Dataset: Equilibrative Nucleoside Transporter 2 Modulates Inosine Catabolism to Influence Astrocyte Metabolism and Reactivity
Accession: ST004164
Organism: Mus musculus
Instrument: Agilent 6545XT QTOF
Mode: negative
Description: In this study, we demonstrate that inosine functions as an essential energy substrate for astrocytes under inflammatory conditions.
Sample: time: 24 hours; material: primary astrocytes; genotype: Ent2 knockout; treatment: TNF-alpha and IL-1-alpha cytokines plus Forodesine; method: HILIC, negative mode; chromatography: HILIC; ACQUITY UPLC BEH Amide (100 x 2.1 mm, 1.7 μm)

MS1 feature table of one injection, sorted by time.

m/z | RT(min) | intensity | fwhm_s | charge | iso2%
489.4 | 9.39 | 3.0e2 | 5 | - | -
83.0 | 9.41 | 3.6e2 | 29 | - | -
463.1 | 9.46 | 3.3e2 | 4 | - | -
416.1 | 9.46 | 2.9e2 | 3 | - | -
120.0 | 9.47 | 3.4e2 | 9 | - | -
208.0 | 9.53 | 3.0e2 | 21 | - | -
469.1 | 9.56 | 3.3e2 | 8 | - | -
233.0 | 9.59 | 2.7e2 | 6 | - | -
255.2 | 9.60 | 2.8e2 | 9 | - | -
179.0 | 9.62 | 3.4e2 | 10 | - | -
167.0 | 9.66 | 3.2e2 | 10 | - | -
416.1 | 9.75 | 2.8e2 | 7 | - | -
469.1 | 9.78 | 3.5e2 | 6 | - | -
478.1 | 9.78 | 3.4e2 | 11 | - | -
347.1 | 9.85 | 3.4e2 | 15 | - | -
255.2 | 9.89 | 2.8e2 | 9 | - | -
489.4 | 9.95 | 3.4e2 | 7 | - | -
272.9 | 9.97 | 3.1e2 | 10 | - | -
469.1 | 9.99 | 3.1e2 | 7 | - | -
295.0 | 10.00 | 3.4e2 | 14 | - | -
255.2 | 10.00 | 3.0e2 | 5 | - | -
260.1 | 10.01 | 3.5e2 | 32 | - | -
167.0 | 10.04 | 3.6e2 | 5 | - | -
179.0 | 10.05 | 3.4e2 | 23 | - | -
416.1 | 10.05 | 2.9e2 | 6 | - | -
489.4 | 10.08 | 2.8e2 | 3 | - | -
255.2 | 10.09 | 3.1e2 | 4 | - | -
344.0 | 10.11 | 3.4e2 | 53 | - | -
233.0 | 10.11 | 2.8e2 | 2 | - | -
80.9 | 10.14 | 2.3e2 | 3 | - | -
489.7 | 10.15 | 2.7e2 | 4 | - | -
434.1 | 10.19 | 3.1e2 | 4 | - | -
272.9 | 10.20 | 3.7e2 | 17 | - | -
167.0 | 10.20 | 2.8e2 | 4 | - | -
80.9 | 10.22 | 3.0e2 | 4 | - | -
255.2 | 10.24 | 2.4e2 | 6 | - | -
120.0 | 10.25 | 3.6e2 | 6 | - | -
360.9 | 10.29 | 2.9e2 | 4 | - | -
489.4 | 10.30 | 2.7e2 | 10 | - | -
463.4 | 10.32 | 2.7e2 | 4 | - | -
295.0 | 10.34 | 2.7e2 | 5 | - | -
516.6 | 10.37 | 3.0e2 | 2 | - | -
301.0 | 10.39 | 3.3e2 | 11 | - | -
80.9 | 10.40 | 2.5e2 | 3 | - | -
489.7 | 10.44 | 3.7e2 | 5 | - | -
434.1 | 10.45 | 3.2e2 | 4 | - | -
468.7 | 10.45 | 3.0e2 | 9 | - | -
260.1 | 10.50 | 2.6e2 | 3 | - | -
83.0 | 10.52 | 3.3e2 | 7 | - | -
233.0 | 10.54 | 2.3e2 | 2 | - | -
295.0 | 10.55 | 2.4e2 | 8 | - | -
372.1 | 10.57 | 2.3e2 | 3 | - | -
97.0 | 10.60 | 3.4e2 | 6 | - | -
66.0 | 10.60 | 2.9e2 | 7 | - | -
617.1 | 10.70 | 2.7e2 | 3 | - | -
617.1 | 10.77 | 3.0e2 | 4 | - | -
463.4 | 10.81 | 3.5e2 | 14 | - | -
97.0 | 10.84 | 3.0e2 | 3 | - | -
434.1 | 10.86 | 3.5e2 | 10 | - | -
489.7 | 10.87 | 3.5e2 | 18 | - | -
301.0 | 10.87 | 3.4e2 | 21 | - | -
233.0 | 10.89 | 2.5e2 | 3 | - | -
477.4 | 10.90 | 3.4e2 | 5 | - | -
255.2 | 10.92 | 3.2e2 | 16 | - | -
617.1 | 10.92 | 2.6e2 | 3 | - | -
469.4 | 10.93 | 3.6e2 | 3 | - | -
66.0 | 10.95 | 3.3e2 | 3 | - | -
97.0 | 10.96 | 2.9e2 | 6 | - | -
608.1 | 11.01 | 2.9e2 | 5 | - | -
80.9 | 11.04 | 3.3e2 | 13 | - | -
167.0 | 11.08 | 2.8e2 | 6 | - | -
489.7 | 11.10 | 3.2e2 | 7 | - | -
337.9 | 11.10 | 2.4e2 | 2 | - | -
237.6 | 11.17 | 3.3e2 | 6 | - | -
97.0 | 11.17 | 3.0e2 | 3 | - | -
255.2 | 11.17 | 2.8e2 | 6 | - | -
467.0 | 11.19 | 3.3e2 | 4 | - | -
233.0 | 11.23 | 3.2e2 | 8 | - | -
489.1 | 11.25 | 2.7e2 | 4 | - | -
179.0 | 11.28 | 3.2e2 | 7 | - | -
281.1 | 11.29 | 3.1e2 | 3 | - | -
66.0 | 11.30 | 3.7e2 | 6 | - | -
255.2 | 11.34 | 3.0e2 | 11 | - | -
85.0 | 11.35 | 3.1e2 | 7 | - | -
338.9 | 11.36 | 2.9e2 | 7 | - | -
66.0 | 11.37 | 3.6e2 | 5 | - | -
163.1 | 11.37 | 3.5e2 | 24 | - | -
484.4 | 11.37 | 3.4e2 | 6 | - | -
717.1 | 11.37 | 3.2e2 | 3 | - | -
544.8 | 11.38 | 2.8e2 | 5 | - | -
247.1 | 11.39 | 3.5e2 | 6 | - | -
426.6 | 11.40 | 3.4e2 | 18 | - | -
97.0 | 11.42 | 3.1e2 | 4 | - | -
617.4 | 11.44 | 3.3e2 | 11 | - | -
382.1 | 11.44 | 2.6e2 | 9 | - | -
156.9 | 11.45 | 3.5e2 | 8 | - | -
634.1 | 11.45 | 3.1e2 | 10 | - | -
508.1 | 11.45 | 2.8e2 | 15 | - | -
246.6 | 11.46 | 3.0e2 | 4 | - | -
451.7 | 11.47 | 2.9e2 | 5 | - | -
